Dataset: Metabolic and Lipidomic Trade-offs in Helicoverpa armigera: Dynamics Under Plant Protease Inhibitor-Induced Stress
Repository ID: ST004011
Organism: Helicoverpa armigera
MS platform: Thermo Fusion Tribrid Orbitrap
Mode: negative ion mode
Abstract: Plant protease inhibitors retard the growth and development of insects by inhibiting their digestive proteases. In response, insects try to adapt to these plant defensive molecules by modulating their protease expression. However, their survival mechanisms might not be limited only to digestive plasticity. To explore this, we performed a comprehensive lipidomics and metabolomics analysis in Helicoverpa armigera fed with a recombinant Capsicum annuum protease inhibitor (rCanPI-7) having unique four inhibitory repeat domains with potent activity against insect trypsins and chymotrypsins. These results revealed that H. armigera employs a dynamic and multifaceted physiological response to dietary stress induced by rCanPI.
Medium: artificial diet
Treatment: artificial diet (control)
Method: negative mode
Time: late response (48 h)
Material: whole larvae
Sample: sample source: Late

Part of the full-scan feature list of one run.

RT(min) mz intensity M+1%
5.07 462.8790 2.8e4 -
5.07 540.3522 1.1e4 -
5.07 372.9012 1.1e4 -
5.10 356.1296 3.4e4 -
5.10 368.8895 2.8e4 -
5.10 327.2905 1.9e4 -
5.10 635.4535 1.8e4 48
5.10 603.4270 1.7e4 -
5.10 662.3655 1.7e4 -
5.10 563.2895 1.6e4 -
5.10 481.2994 1.5e4 -
5.10 447.9093 1.4e4 -
5.10 227.2016 1.4e4 -
5.10 446.2890 1.3e4 -
5.10 565.2458 1.3e4 -
5.10 382.3328 1.1e4 -
5.10 429.1506 1.0e4 -
5.10 285.2435 9.2e3 -
5.13 730.3530 1.4e4 -
5.13 452.2032 9.3e3 -
5.16 387.2864 1.3e4 -
5.16 299.0987 1.1e4 -
5.16 349.2418 9.6e3 -
5.19 888.2342 1.8e4 -
5.19 366.3012 1.6e4 -
5.19 819.4345 1.5e4 55
5.19 606.2561 1.2e4 -
5.19 1024.2095 1.2e4 -
5.19 814.2302 9.6e3 -
5.22 616.2845 7.7e4 28
5.22 684.2722 5.9e4 31
5.22 752.2595 3.6e4 34
5.22 820.2471 2.9e4 32
5.22 558.3333 1.8e4 -
5.22 538.2683 1.5e4 -
5.22 762.2958 1.3e4 -
5.22 902.2828 1.2e4 -
5.22 746.2433 9.5e3 -
5.25 352.2856 5.8e4 29
5.25 840.3120 3.6e4 37
5.25 640.3705 3.5e4 39
5.25 908.2996 3.1e4 39
5.25 976.2868 2.3e4 31
5.25 626.3206 1.6e4 -
5.25 737.3580 1.5e4 -
5.25 694.3083 1.5e4 -
5.25 830.2830 1.5e4 -
5.25 1044.2743 1.3e4 -
5.25 742.2309 1.2e4 -
5.25 375.2671 1.1e4 -
5.25 766.3074 9.1e3 -
5.28 772.3246 5.5e4 43
5.28 691.3684 4.5e4 43
5.28 759.3553 1.3e4 -
5.31 426.3014 3.8e4 32
5.31 365.2311 1.7e4 -
5.31 428.1870 1.4e4 -
5.31 567.1503 1.1e4 -
5.31 703.1256 1.1e4 -
5.31 635.1382 9.4e3 -
5.34 631.4946 2.8e4 -
5.34 841.5776 1.8e4 -
5.34 369.2046 1.4e4 -
5.34 474.1923 1.4e4 -
5.34 956.2220 1.1e4 -
5.34 771.1131 9.1e3 -
5.37 539.3524 4.9e4 34
5.37 598.3316 4.7e4 16
5.37 602.3483 4.6e4 34
5.37 667.2650 3.7e4 32
5.37 507.3148 2.6e4 31
5.37 653.3451 1.0e4 -
5.37 446.1402 1.0e4 -
5.40 508.3409 4.6e4 30
5.40 432.8652 1.8e4 -
5.40 428.9615 9.8e3 58
5.43 506.3251 8.0e4 -
5.43 393.8937 1.4e4 -
5.46 523.2734 2.7e4 32
5.46 398.1400 2.0e4 -
5.46 500.8527 1.7e4 -
5.46 555.3457 1.1e4 -
5.46 364.8776 1.1e4 -
5.46 434.8622 1.1e4 -
5.48 353.1425 3.4e4 -
5.48 469.9129 2.2e4 -
5.48 537.9005 1.7e4 -
5.48 636.8283 1.3e4 -
5.48 605.8881 1.2e4 -
5.48 360.9741 9.3e3 -
5.51 507.3256 3.2e4 38
5.51 640.8395 2.4e4 -
5.51 409.2959 1.3e4 -
5.51 496.9491 1.0e4 -
5.51 416.3171 1.0e4 -
5.51 298.8872 9.0e3 -
5.54 553.3301 3.1e4 -
5.54 294.9535 1.8e4 -
5.54 579.8725 9.2e3 -
5.57 301.2172 5.6e4 18
5.57 631.4946 5.6e4 38
5.57 463.2889 5.5e4 34
5.57 667.5328 2.5e4 46
5.57 743.4383 1.9e4 -
5.57 532.8659 1.7e4 -
5.57 668.8413 1.1e4 -
5.57 426.9459 1.1e4 -
5.57 780.8266 1.0e4 -
5.57 311.2017 1.0e4 -
5.60 604.8718 5.2e4 13
5.60 253.2173 3.5e4 21
5.60 282.8556 1.8e4 -
5.60 396.3482 1.8e4 -
5.60 734.8294 1.8e4 -
5.60 583.4948 1.7e4 43
5.60 622.7928 1.7e4 -
5.60 445.1899 1.7e4 -
5.60 563.3027 1.2e4 -
5.60 802.8171 1.2e4 -
5.60 678.1548 1.1e4 -
5.60 784.8287 1.0e4 -
5.60 353.3061 9.6e3 -
5.60 402.8849 9.0e3 -
5.63 650.8684 8.0e4 15
5.63 657.5104 4.0e4 48
5.63 512.3593 3.3e4 -
5.63 530.8666 3.2e4 -
5.63 854.8308 1.8e4 -
5.63 690.7805 1.4e4 -
5.63 616.8460 1.0e4 -
5.63 448.8599 9.0e3 -
5.66 495.3151 6.6e4 38
5.66 672.8593 3.7e4 -
5.66 500.2080 2.9e4 32
5.66 740.8469 2.7e4 -
5.66 860.8476 2.3e4 -
5.66 712.8394 1.6e4 -
5.66 515.8967 1.5e4 -
5.66 600.8536 1.1e4 -
5.66 490.1792 1.0e4 -
5.66 502.3306 1.0e4 -
5.69 718.8558 5.3e4 17
5.69 792.8603 4.4e4 -
5.69 786.8434 3.9e4 -
5.69 260.8736 3.6e4 -
5.69 666.8417 2.5e4 -
5.69 587.2996 2.1e4 31
5.69 460.3046 1.8e4 -
5.69 776.8149 1.7e4 -
5.69 568.1955 1.7e4 -
5.69 808.8341 1.5e4 -
5.69 758.7682 1.1e4 -
5.69 730.8166 1.0e4 -
5.72 581.3462 8.2e4 40
5.72 649.3338 4.2e4 39
5.72 782.8316 2.8e4 -
5.72 717.3213 2.7e4 40
5.72 785.3086 2.5e4 32
5.72 853.2962 2.1e4 -
5.72 708.8270 1.7e4 -
5.72 921.2839 1.5e4 -
5.72 665.3165 1.4e4 -
5.72 451.3430 1.1e4 -
5.72 375.1849 1.1e4 -
5.72 989.2711 1.1e4 -
5.72 594.8651 1.0e4 -
5.72 528.2920 9.9e3 -
5.75 351.2540 1.2e4 -
5.75 445.3171 1.1e4 -
5.75 418.2811 9.6e3 -
5.78 455.2110 3.0e4 22
5.78 711.4071 9.5e3 -
5.81 468.8966 7.5e4 8
5.81 454.2028 2.4e4 -
5.81 412.1922 2.3e4 -
5.81 396.8909 2.3e4 -
5.81 322.9044 2.2e4 -
5.81 721.5380 1.6e4 60
5.81 724.4589 1.5e4 44
5.81 412.2892 1.5e4 -
5.81 226.9659 1.1e4 -
5.81 384.8842 1.1e4 -
5.81 379.2340 9.9e3 -
5.81 715.3705 9.6e3 -
5.84 350.8430 4.0e4 -
5.84 390.9013 3.4e4 -
5.84 322.9137 3.4e4 -
5.84 458.8887 3.2e4 -
5.84 485.2580 3.1e4 34
5.84 332.9218 2.9e4 -
5.84 236.1054 2.7e4 -
5.84 254.9264 2.5e4 -
5.84 627.4245 2.4e4 -
5.84 390.8919 2.3e4 -
5.84 254.9169 2.1e4 -
5.84 285.2435 1.9e4 -
5.84 621.4014 1.6e4 45
5.84 619.1705 1.5e4 -
5.84 472.3069 1.1e4 -
5.84 449.3275 1.1e4 -
5.84 582.3779 1.0e4 -
5.84 310.1740 9.8e3 -
5.84 779.3946 9.4e3 -
5.87 609.5101 6.3e4 39
5.87 265.1479 6.1e4 10
5.87 457.1128 5.0e4 25
5.87 507.3150 4.5e4 26
5.87 398.1320 4.1e4 16
5.87 454.1135 3.8e4 -
5.87 466.1665 3.7e4 18
5.87 405.1612 3.5e4 23
5.87 418.8304 3.2e4 -
5.87 451.1145 3.2e4 -
5.87 325.1842 2.4e4 -
5.87 311.1687 2.2e4 -
5.87 329.1525 2.1e4 -
5.87 526.8762 2.1e4 -
5.87 339.2002 2.1e4 -
5.87 299.9190 2.0e4 -
5.87 526.8664 1.7e4 -
5.87 551.1828 1.6e4 -
5.87 328.1685 1.4e4 -
5.87 328.9037 1.4e4 -
5.87 481.3536 1.3e4 -
5.87 581.4553 1.3e4 -
5.87 414.1272 1.3e4 -
5.87 534.1539 1.3e4 -
5.87 594.8540 1.2e4 -
5.87 606.1361 1.2e4 -
5.87 264.9344 1.2e4 -
5.87 693.5485 1.2e4 -
5.87 511.2735 1.1e4 -
5.87 764.5088 1.1e4 -
5.87 279.2419 1.1e4 -
5.87 297.1530 1.1e4 -
5.87 857.5790 1.0e4 58
5.87 681.1411 9.2e3 -
5.90 609.4742 6.2e4 46
5.90 325.2384 6.1e4 22
5.90 395.1530 4.8e4 17
5.90 347.2203 4.7e4 21
5.90 377.1638 3.7e4 -
5.90 455.1124 3.5e4 -
5.90 559.4734 2.6e4 39
5.90 456.1139 2.3e4 -
5.90 625.4693 1.9e4 52
5.90 483.1953 1.9e4 30
5.90 749.1283 1.3e4 -
5.90 891.1205 1.1e4 -
5.90 817.1160 1.0e4 -
5.90 415.2079 1.0e4 -
5.90 557.1085 1.0e4 -
5.93 536.8842 6.4e4 -
5.93 473.2826 6.0e4 30
5.93 309.1706 4.8e4 -
5.93 400.9092 4.7e4 -
5.93 486.8179 2.9e4 -
5.93 535.3558 2.2e4 -
5.93 485.0688 2.1e4 -
5.93 643.4194 2.0e4 43
5.93 458.8792 1.9e4 -
5.93 498.9156 1.8e4 -
5.93 555.3457 1.7e4 36
5.93 603.1142 1.6e4 -
5.93 687.1579 1.6e4 -
5.93 509.3403 1.4e4 -
5.93 405.2680 1.3e4 -
5.93 823.1330 1.1e4 -
5.93 750.4748 1.1e4 -
5.93 279.2239 1.0e4 -
5.93 513.0637 1.0e4 -
5.96 613.3151 8.3e4 39
5.96 532.3022 6.5e4 26
5.96 242.9435 5.8e4 -
5.96 361.1632 4.3e4 19
5.96 600.2900 4.2e4 -
5.96 642.3961 3.6e4 44
5.96 668.2775 3.4e4 38
5.96 691.3315 2.8e4 31
5.96 640.3343 2.7e4 32
5.96 736.2650 2.6e4 31
5.96 554.8053 2.4e4 -
5.96 804.2524 2.1e4 27
5.96 429.2892 1.9e4 -
5.96 447.1457 1.9e4 -
5.96 439.3428 1.4e4 -
5.96 489.3466 1.3e4 -
5.96 872.2404 1.2e4 -
5.96 438.2078 1.2e4 -
5.96 628.4280 1.1e4 -
5.96 940.2274 9.3e3 -
5.99 354.3014 2.3e4 -
5.99 499.3754 2.1e4 -
5.99 328.8610 2.0e4 -
5.99 457.3283 1.8e4 38
5.99 447.2995 1.2e4 -
5.99 489.3046 1.2e4 -
6.02 637.3960 1.1e4 -
6.05 447.3480 1.9e4 -
6.05 790.5246 1.5e4 43
6.05 695.4127 1.2e4 -
6.05 1028.6265 1.2e4 -
6.08 615.3904 3.2e4 37
6.08 1006.6446 2.7e4 67
6.08 602.3057 2.6e4 29
6.08 633.4014 1.5e4 -
6.08 619.2962 9.8e3 -
6.11 757.4535 4.2e4 61
6.11 534.3179 3.2e4 29
6.11 747.4247 2.4e4 28
6.11 711.4482 1.8e4 -
6.11 670.2932 1.8e4 -
6.11 519.3116 1.3e4 -
6.11 476.3051 1.2e4 -
6.11 738.2813 1.2e4 -
6.14 477.3043 3.8e4 32
6.14 490.3303 3.7e4 27
6.14 367.2642 1.1e4 -
6.17 494.3252 1.9e4 -
6.17 655.4432 1.8e4 -
6.17 554.3830 1.1e4 -
6.20 380.1663 1.5e4 -
6.20 402.3014 1.2e4 -
6.20 582.3778 1.1e4 -
6.23 713.2930 2.3e4 -
6.23 781.2805 1.6e4 -
6.23 849.2683 1.2e4 -
6.23 493.3382 1.1e4 -
6.26 577.3180 7.6e4 30
6.26 645.3055 3.1e4 41
6.26 492.3459 2.4e4 35
6.28 637.4326 3.1e4 38
6.28 369.3009 1.7e4 -
6.28 620.4253 1.2e4 -
6.31 408.1608 2.3e4 -
6.31 399.3226 1.2e4 -
6.31 443.8973 1.1e4 -
6.31 714.2964 1.0e4 -
6.34 380.3169 7.6e4 29
6.34 611.4903 1.4e4 46
6.34 599.3955 1.4e4 45
6.34 428.9615 1.2e4 -
6.34 565.3750 1.0e4 -
6.34 390.8806 9.8e3 -
6.34 460.8652 9.0e3 -
6.37 507.8757 1.6e4 -
6.37 370.8866 1.0e4 -
6.37 360.9741 1.0e4 -
6.40 551.3293 5.4e4 33
6.40 675.3354 4.4e4 39
6.40 458.8687 2.0e4 -
6.40 515.3525 1.6e4 -
6.40 730.8162 1.6e4 -
6.40 643.2650 1.5e4 34
6.40 574.8487 9.2e3 -
6.42 708.8270 1.9e4 -
6.42 716.8406 1.6e4 -
6.42 575.8635 9.3e3 -
6.45 567.2611 2.8e4 27
6.45 703.4044 1.9e4 47
6.45 666.8417 1.7e4 -
6.45 265.9506 1.2e4 -
6.45 438.8740 9.5e3 -
6.45 527.3740 9.3e3 -
6.48 646.8566 7.7e4 -
6.48 512.8781 3.7e4 -
6.48 308.9161 3.0e4 -
6.48 469.9128 2.9e4 -
6.48 625.3878 2.9e4 31
6.48 657.8887 1.9e4 -
6.48 858.5506 1.4e4 -
6.48 499.2953 1.3e4 -
6.48 657.2305 1.2e4 -
6.48 459.8841 1.2e4 -
6.51 401.9253 2.4e4 -
6.51 475.3389 2.3e4 28
6.51 526.8558 2.3e4 -
6.51 587.3599 1.7e4 -
6.51 566.9030 1.6e4 -
6.51 483.2786 1.1e4 -
6.51 712.8391 9.2e3 -
6.54 444.8909 4.3e4 -
6.54 568.8403 3.3e4 -
6.54 376.9035 3.2e4 -
6.54 504.8645 2.9e4 -
6.54 537.9005 2.6e4 -
6.54 636.8281 2.5e4 -
6.54 638.8245 1.5e4 -
6.54 662.8293 1.5e4 -
6.54 341.3060 1.3e4 -
6.57 718.8559 3.8e4 19
6.57 782.8315 3.6e4 16
6.57 434.8622 1.5e4 -
6.57 368.3169 1.4e4 -
6.57 673.8759 1.2e4 -
6.57 706.8117 1.2e4 -
6.57 802.8171 1.0e4 -
6.60 604.3640 7.7e4 35
6.60 541.3682 5.0e4 31
6.60 792.8602 4.1e4 16
